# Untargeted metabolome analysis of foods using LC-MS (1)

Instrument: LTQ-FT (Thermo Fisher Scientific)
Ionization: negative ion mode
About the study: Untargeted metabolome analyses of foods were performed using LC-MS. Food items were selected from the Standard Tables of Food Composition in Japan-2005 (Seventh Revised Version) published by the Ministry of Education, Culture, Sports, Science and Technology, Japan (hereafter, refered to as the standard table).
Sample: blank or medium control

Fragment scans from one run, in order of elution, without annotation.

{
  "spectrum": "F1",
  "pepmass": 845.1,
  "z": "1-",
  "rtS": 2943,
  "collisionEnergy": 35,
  "ions": {"482.4": 44,"575.2": 54,"689.0": 38,"711.2": 47,"768.5": 13,"799.1": 100,"808.9": 48,"814.0": 36,"822.3": 64,"826.1": 10,"826.8": 59}
}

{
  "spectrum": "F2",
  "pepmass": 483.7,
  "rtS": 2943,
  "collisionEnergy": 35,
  "ions": {"311.0": 52,"335.2": 66,"351.0": 42,"387.3": 61,"415.0": 52,"419.4": 34,"437.2": 48,"438.0": 70,"439.8": 25,"445.9": 50,"448.2": 32,"461.2": 23,"464.9": 68,"465.9": 100}
}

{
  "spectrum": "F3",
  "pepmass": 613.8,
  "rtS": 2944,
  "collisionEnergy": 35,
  "ions": {"489.5": 78,"522.4": 33,"540.1": 29,"552.4": 23,"560.4": 47,"567.1": 74,"568.1": 30,"570.1": 24,"578.0": 60,"581.5": 68,"583.0": 29,"595.0": 100,"595.8": 99,"605.2": 31}
}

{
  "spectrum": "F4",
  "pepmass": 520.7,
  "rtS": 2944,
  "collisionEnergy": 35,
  "ions": {"362.3": 20,"423.4": 21,"453.3": 39,"473.9": 84,"475.2": 61,"476.5": 24,"477.3": 23,"478.8": 17,"482.6": 36,"484.2": 73,"489.3": 25,"502.1": 88,"503.1": 100,"511.9": 43}
}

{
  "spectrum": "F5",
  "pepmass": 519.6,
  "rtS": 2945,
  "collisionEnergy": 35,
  "ions": {"327.8": 21,"417.4": 25,"445.7": 23,"446.7": 37,"451.9": 37,"457.0": 70,"472.7": 88,"474.1": 78,"492.8": 27,"497.0": 24,"500.9": 54,"501.6": 89,"506.0": 100,"517.6": 22}
}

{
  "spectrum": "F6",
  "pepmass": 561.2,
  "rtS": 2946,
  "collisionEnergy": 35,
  "ions": {"441.2": 14,"448.8": 14,"486.5": 13,"504.8": 25,"509.0": 25,"514.9": 37,"515.9": 13,"524.2": 22,"525.5": 34,"534.4": 30,"543.2": 100,"544.1": 40,"551.8": 78,"561.3": 16}
}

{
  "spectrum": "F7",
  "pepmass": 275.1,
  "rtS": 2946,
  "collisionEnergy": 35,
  "ions": {"213.1": 3,"229.1": 2,"239.2": 29,"241.2": 3,"247.0": 2,"255.1": 2,"257.1": 100,"259.2": 3}
}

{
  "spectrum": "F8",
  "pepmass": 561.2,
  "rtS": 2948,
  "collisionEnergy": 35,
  "ions": {"363.6": 11,"375.0": 14,"408.9": 18,"493.6": 11,"496.8": 11,"500.3": 11,"506.7": 13,"515.0": 40,"516.0": 10,"517.7": 28,"527.0": 20,"540.9": 10,"543.0": 100,"544.0": 45}
}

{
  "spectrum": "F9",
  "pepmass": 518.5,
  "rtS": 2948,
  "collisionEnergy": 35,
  "ions": {"264.1": 11,"422.1": 16,"451.1": 34,"472.4": 100,"473.5": 41,"474.2": 14,"478.0": 10,"480.0": 15,"482.2": 20,"490.2": 10,"501.1": 18,"502.7": 15,"509.9": 14,"513.9": 14}
}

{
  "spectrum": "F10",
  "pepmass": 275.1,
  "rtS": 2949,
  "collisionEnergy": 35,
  "ions": {"213.0": 5,"231.1": 5,"239.1": 31,"241.2": 5,"245.2": 2,"257.2": 100,"259.2": 3}
}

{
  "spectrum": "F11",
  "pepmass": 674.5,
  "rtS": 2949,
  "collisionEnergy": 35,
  "ions": {"274.1": 12,"410.2": 5,"577.3": 13,"581.1": 8,"588.8": 28,"592.9": 7,"628.1": 41,"629.2": 40,"638.1": 5,"655.7": 100,"656.8": 54,"657.4": 15,"665.2": 33,"674.5": 11}
}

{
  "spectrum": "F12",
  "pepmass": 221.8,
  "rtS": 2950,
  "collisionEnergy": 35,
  "ions": {"137.0": 2,"176.9": 3,"201.0": 7,"203.1": 100,"204.1": 24,"205.1": 9}
}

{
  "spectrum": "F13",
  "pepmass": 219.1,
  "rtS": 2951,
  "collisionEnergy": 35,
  "ions": {"201.0": 100,"203.1": 2}
}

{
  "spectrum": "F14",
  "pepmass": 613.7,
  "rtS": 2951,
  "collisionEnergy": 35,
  "ions": {"381.3": 18,"437.0": 31,"457.4": 14,"517.1": 16,"544.7": 13,"550.1": 21,"557.4": 14,"567.2": 100,"569.1": 15,"569.9": 15,"584.2": 14,"586.5": 16,"595.9": 49,"605.4": 44}
}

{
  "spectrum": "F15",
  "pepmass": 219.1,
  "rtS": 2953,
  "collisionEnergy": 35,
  "ions": {"175.0": 2,"201.0": 100,"201.8": 2}
}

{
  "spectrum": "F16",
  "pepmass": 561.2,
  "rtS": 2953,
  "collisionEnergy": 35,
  "ions": {"331.2": 34,"465.2": 30,"471.1": 19,"475.7": 27,"490.4": 29,"492.6": 41,"515.0": 62,"516.4": 91,"538.1": 80,"538.7": 88,"542.7": 100,"544.1": 45,"544.9": 37,"553.2": 22}
}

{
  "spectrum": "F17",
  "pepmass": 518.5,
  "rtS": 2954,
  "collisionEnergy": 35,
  "ions": {"217.9": 18,"423.0": 20,"430.1": 22,"438.9": 32,"449.9": 37,"451.1": 28,"472.5": 100,"473.2": 40,"474.0": 18,"475.7": 24,"481.5": 46,"488.7": 23,"496.3": 24,"499.8": 63}
}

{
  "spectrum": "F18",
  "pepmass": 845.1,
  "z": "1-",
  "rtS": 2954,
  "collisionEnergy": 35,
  "ions": {"460.1": 31,"540.8": 18,"585.4": 10,"699.0": 11,"739.5": 94,"766.1": 39,"790.2": 66,"798.3": 16,"801.5": 100}
}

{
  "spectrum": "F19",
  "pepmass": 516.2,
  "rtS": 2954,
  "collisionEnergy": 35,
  "ions": {"213.1": 12,"416.2": 10,"420.1": 24,"443.5": 14,"462.9": 18,"470.0": 39,"471.2": 32,"472.3": 25,"473.0": 14,"480.3": 27,"498.0": 100,"499.0": 21,"501.2": 22,"507.0": 11}
}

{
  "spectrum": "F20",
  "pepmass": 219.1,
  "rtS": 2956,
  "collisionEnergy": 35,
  "ions": {"201.1": 100,"201.9": 3,"203.1": 3}
}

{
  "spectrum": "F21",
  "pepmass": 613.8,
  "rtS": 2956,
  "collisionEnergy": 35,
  "ions": {"331.3": 23,"450.3": 18,"454.8": 20,"544.8": 28,"567.0": 80,"567.7": 86,"568.4": 25,"572.9": 41,"577.3": 31,"590.4": 25,"595.5": 100,"596.3": 57,"604.4": 70,"605.0": 53}
}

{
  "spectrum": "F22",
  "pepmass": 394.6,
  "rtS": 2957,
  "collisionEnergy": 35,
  "ions": {"263.2": 73,"267.1": 26,"294.2": 37,"299.2": 25,"306.3": 37,"331.3": 40,"348.3": 42,"349.3": 100,"350.4": 70,"362.3": 35,"377.1": 76,"379.9": 40,"385.5": 52,"394.9": 24}
}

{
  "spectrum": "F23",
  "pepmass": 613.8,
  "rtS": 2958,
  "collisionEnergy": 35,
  "ions": {"498.0": 39,"545.3": 22,"550.7": 38,"551.8": 22,"553.3": 58,"567.0": 100,"568.0": 29,"570.0": 25,"576.6": 28,"577.6": 27,"582.2": 52,"594.3": 27,"595.9": 53,"604.2": 34}
}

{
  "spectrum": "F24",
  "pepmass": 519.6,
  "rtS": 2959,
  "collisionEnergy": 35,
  "ions": {"341.8": 17,"406.8": 19,"435.0": 16,"455.0": 36,"459.2": 14,"473.2": 100,"475.2": 25,"475.9": 19,"481.1": 15,"482.7": 15,"492.2": 13,"501.3": 17,"502.2": 33,"509.8": 13}
}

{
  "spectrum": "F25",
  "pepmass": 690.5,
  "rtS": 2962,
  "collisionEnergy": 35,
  "ions": {"411.3": 49,"412.2": 15,"438.1": 16,"552.2": 9,"601.3": 19,"606.9": 17,"615.7": 22,"622.6": 22,"662.8": 13,"671.7": 60,"673.0": 47,"682.1": 100,"687.9": 27,"690.8": 33}
}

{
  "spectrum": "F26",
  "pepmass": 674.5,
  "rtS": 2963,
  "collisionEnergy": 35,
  "ions": {"380.8": 12,"390.4": 14,"479.0": 6,"527.1": 8,"602.4": 36,"617.0": 7,"629.0": 52,"643.0": 28,"655.0": 20,"656.1": 100,"657.0": 7,"659.8": 28,"665.0": 53,"668.7": 51}
}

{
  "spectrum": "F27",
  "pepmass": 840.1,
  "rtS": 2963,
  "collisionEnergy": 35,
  "ions": {"564.7": 18,"595.2": 12,"654.0": 10,"746.4": 12,"781.6": 31,"793.8": 39,"795.3": 30,"796.6": 10,"800.2": 26,"812.9": 20,"816.9": 43,"821.8": 100,"822.7": 39,"832.0": 40}
}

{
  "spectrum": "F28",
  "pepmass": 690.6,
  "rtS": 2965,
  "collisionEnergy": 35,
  "ions": {"423.1": 15,"581.0": 11,"589.3": 10,"594.4": 11,"612.6": 9,"617.6": 11,"643.7": 31,"645.2": 23,"646.2": 36,"658.6": 20,"663.7": 18,"672.5": 51,"681.5": 100,"690.4": 31}
}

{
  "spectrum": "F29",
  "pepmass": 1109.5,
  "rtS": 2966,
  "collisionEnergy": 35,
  "ions": {"1072.5": 37,"1087.4": 100,"1094.8": 94}
}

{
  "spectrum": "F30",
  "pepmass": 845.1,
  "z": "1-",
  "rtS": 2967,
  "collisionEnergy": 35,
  "ions": {"754.8": 66,"757.2": 44,"773.5": 100,"780.5": 57,"781.9": 19,"790.4": 36,"802.2": 50,"816.4": 36,"827.0": 45}
}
